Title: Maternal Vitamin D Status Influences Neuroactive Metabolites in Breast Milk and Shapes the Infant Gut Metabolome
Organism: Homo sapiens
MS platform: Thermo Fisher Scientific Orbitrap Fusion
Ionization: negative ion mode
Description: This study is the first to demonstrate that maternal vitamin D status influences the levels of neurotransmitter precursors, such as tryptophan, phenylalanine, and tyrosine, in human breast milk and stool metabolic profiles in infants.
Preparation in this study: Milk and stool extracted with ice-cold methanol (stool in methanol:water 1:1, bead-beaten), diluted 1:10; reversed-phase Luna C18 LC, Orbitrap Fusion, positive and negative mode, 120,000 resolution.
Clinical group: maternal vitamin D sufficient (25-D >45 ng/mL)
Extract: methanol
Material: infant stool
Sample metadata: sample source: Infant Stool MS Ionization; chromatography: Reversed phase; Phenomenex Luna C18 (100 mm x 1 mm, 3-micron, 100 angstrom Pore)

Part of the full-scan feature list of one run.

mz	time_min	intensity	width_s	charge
481.792	0.04	4.6e4	4	-
552.724	0.04	4.5e4	4	1
337.861	0.05	7.7e4	4	-
408.788	0.05	7.3e4	4	-
628.719	0.05	6.6e4	4	1
421.797	0.05	2.6e4	4	1
626.724	0.05	1.9e4	3	-
145.051	0.07	4.1e4	2	-
337.861	0.12	3.7e4	5	-
117.019	0.13	6.1e4	3	-
144.067	0.14	7.2e4	5	-
145.931	0.16	5.1e4	5	-
117.019	0.19	6.4e4	3	-
121.029	0.19	3.4e4	6	-
202.071	0.19	1.8e4	7	-
144.067	0.20	6.5e4	4	-
188.933	0.20	5.9e4	13	-
123.946	0.21	7.3e4	3	-
337.862	0.21	3.8e4	6	-
189.932	0.21	3.5e4	5	1
117.019	0.23	6.4e4	2	-
145.931	0.23	5.8e4	2	1
189.932	0.25	3.8e4	10	-
337.862	0.25	3.4e4	2	-
112.985	0.26	4.4e4	2	-
202.071	0.27	2.1e4	5	-
192.929	0.28	3.3e4	8	-
337.861	0.28	2.3e4	5	-
144.067	0.29	7.6e4	3	-
121.029	0.30	4.0e4	2	-
117.019	0.31	6.9e4	6	-
123.946	0.32	5.6e4	2	-
144.067	0.33	7.6e4	2	-
102.949	0.34	7.0e4	5	-
117.019	0.36	6.6e4	5	-
123.946	0.36	4.7e4	5	-
112.985	0.36	4.7e4	2	-
337.862	0.37	2.5e4	6	-
192.929	0.38	3.7e4	4	-
121.029	0.39	3.6e4	3	-
112.985	0.41	5.0e4	3	-
145.051	0.41	4.2e4	22	-
121.029	0.42	3.7e4	2	-
202.071	0.42	1.9e4	4	-
123.946	0.45	4.8e4	2	-
144.067	0.45	7.7e4	2	-
102.949	0.45	6.5e4	6	-
112.986	0.46	4.7e4	3	-
189.932	0.46	2.9e4	6	-
337.861	0.48	1.8e4	7	-
207.931	0.49	7.8e4	4	-
117.019	0.49	6.9e4	10	-
192.929	0.50	3.8e4	5	-
123.946	0.54	4.9e4	8	-
121.029	0.54	4.6e4	9	-
145.051	0.54	4.4e4	9	-
202.071	0.54	1.8e4	2	-
320.886	0.54	5.1e4	3	1
138.020	0.54	1.9e4	3	-
102.949	0.55	5.6e4	6	-
202.941	0.55	4.0e4	3	-
204.957	0.55	2.6e4	3	-
112.986	0.59	4.8e4	11	-
144.067	0.60	7.1e4	9	-
117.929	0.60	3.2e4	17	1
192.929	0.61	3.3e4	10	-
189.932	0.62	2.5e4	43	-
337.862	0.62	2.1e4	9	-
121.029	0.64	4.0e4	5	-
145.051	0.66	4.2e4	5	-
145.931	0.68	9.8e4	26	1
112.986	0.68	4.6e4	3	-
102.949	0.70	4.7e4	4	-
192.929	0.70	3.2e4	3	-
117.929	0.72	4.0e4	7	-
144.067	0.74	7.1e4	9	-
145.931	0.75	1.1e5	4	-
123.946	0.76	3.6e4	4	-
129.056	0.76	8.7e4	17	-
117.019	0.76	7.0e4	43	-
112.986	0.76	5.1e4	11	-
145.051	0.76	4.4e4	4	-
117.929	0.78	4.9e4	3	-
102.949	0.78	4.0e4	4	-
455.787	0.80	2.2e4	72	-
117.929	0.81	4.9e4	2	-
145.051	0.84	4.3e4	8	-
102.949	0.85	3.9e4	4	-
290.854	0.86	3.0e4	64	-
407.781	0.86	1.9e4	49	-
202.071	0.87	1.9e4	6	-
192.929	0.89	2.8e4	15	-
498.784	0.90	6.8e4	54	-
121.029	0.90	4.1e4	4	1
123.946	0.92	3.6e4	5	-
202.071	0.92	1.8e4	5	-
129.056	0.95	8.5e4	4	-
121.029	0.95	4.3e4	3	-
145.051	0.95	4.1e4	6	-
112.985	0.95	4.6e4	4	-
144.067	0.98	7.4e4	6	-
121.029	0.99	3.8e4	2	-
114.934	1.00	2.4e4	28	-
121.029	1.02	4.1e4	2	-
145.051	1.03	4.3e4	2	-
112.985	1.03	4.5e4	4	-
202.084	1.04	1.8e4	19	-
121.029	1.05	4.2e4	2	-
192.929	1.06	3.0e4	7	-
144.067	1.06	6.8e4	2	-
123.946	1.06	3.6e4	16	-
145.051	1.07	4.1e4	3	-
121.029	1.08	4.3e4	7	-
144.067	1.11	7.5e4	6	-
112.985	1.11	4.7e4	3	-
192.929	1.15	2.6e4	8	-
112.985	1.15	4.6e4	2	-
112.986	1.18	5.0e4	3	-
145.051	1.21	4.3e4	13	-
225.897	1.21	2.2e4	40	-
121.029	1.23	4.4e4	7	-
350.858	1.23	3.0e4	46	-
233.931	1.24	6.8e4	62	-
146.923	1.25	2.5e4	27	-
309.856	1.28	5.3e4	49	-
112.986	1.28	4.6e4	4	-
101.941	1.28	1.8e4	60	-
236.926	1.29	2.2e4	53	-
144.067	1.30	7.3e4	8	-
500.784	1.30	3.3e4	39	-
192.929	1.30	3.0e4	16	-
114.934	1.31	2.7e4	21	-
144.923	1.31	2.7e4	49	-
202.071	1.32	2.4e4	10	-
157.051	1.33	2.3e4	206	-
144.067	1.34	7.2e4	8	-
117.019	1.34	6.9e4	18	-
162.982	1.35	3.9e4	55	-
117.929	1.36	7.2e4	33	-
121.029	1.36	4.7e4	6	-
145.051	1.37	4.0e4	5	-
378.778	1.38	2.0e4	17	-
311.852	1.38	1.9e4	52	-
237.930	1.38	1.9e4	53	-
469.781	1.39	4.1e4	43	-
146.939	1.40	1.2e5	12	-
129.056	1.42	9.4e4	69	-
236.930	1.44	4.8e4	59	-
261.851	1.45	6.8e4	43	-
158.979	1.45	6.5e4	2	-
117.929	1.45	7.0e4	13	-
121.029	1.45	4.4e4	5	-
177.040	1.45	3.0e4	34	-
144.067	1.46	7.8e4	4	-
202.085	1.51	1.9e4	19	-
421.836	1.51	2.2e4	8	1
130.984	1.52	9.8e4	3	-
160.976	1.52	8.9e4	3	-
466.834	1.52	4.9e4	9	1
306.909	1.52	2.7e4	4	-
192.929	1.53	1.8e4	25	-
144.067	1.53	7.1e4	3	-
156.963	1.53	4.8e4	4	-
121.029	1.53	4.6e4	4	-
145.051	1.53	3.8e4	3	-
162.982	1.53	3.3e4	3	-
365.884	1.55	2.0e4	10	-
389.886	1.56	7.8e4	8	1
418.889	1.57	3.7e4	7	1
277.904	1.57	2.8e4	10	-
500.920	1.57	2.2e4	5	-
290.948	1.58	1.0e5	10	1
121.029	1.58	4.3e4	10	-
145.051	1.58	3.7e4	3	1
503.867	1.58	2.9e4	7	-
321.911	1.58	1.9e4	9	-
230.909	1.59	6.2e4	9	1
349.906	1.59	2.6e4	9	1
276.907	1.59	2.5e4	10	1
288.936	1.60	8.8e4	7	1
159.982	1.60	3.3e4	8	-
391.884	1.60	2.2e4	8	1
128.968	1.60	1.8e4	9	-
156.963	1.61	7.9e4	5	1
200.953	1.61	4.1e4	9	1
162.982	1.61	3.0e4	3	-
402.917	1.61	3.0e4	6	1
131.984	1.61	2.3e4	11	-
112.986	1.62	6.8e4	11	-
102.989	1.62	2.5e4	10	-
145.051	1.63	3.9e4	4	-
207.931	1.64	7.1e4	14	-
340.946	1.64	4.1e4	5	1
259.079	1.64	2.3e4	7	-
359.867	1.65	2.9e4	6	-
356.920	1.65	2.0e4	6	1
117.019	1.66	6.5e4	4	-
424.908	1.66	4.6e4	5	1
173.104	1.67	8.4e4	3	-
294.953	1.67	4.9e4	8	1
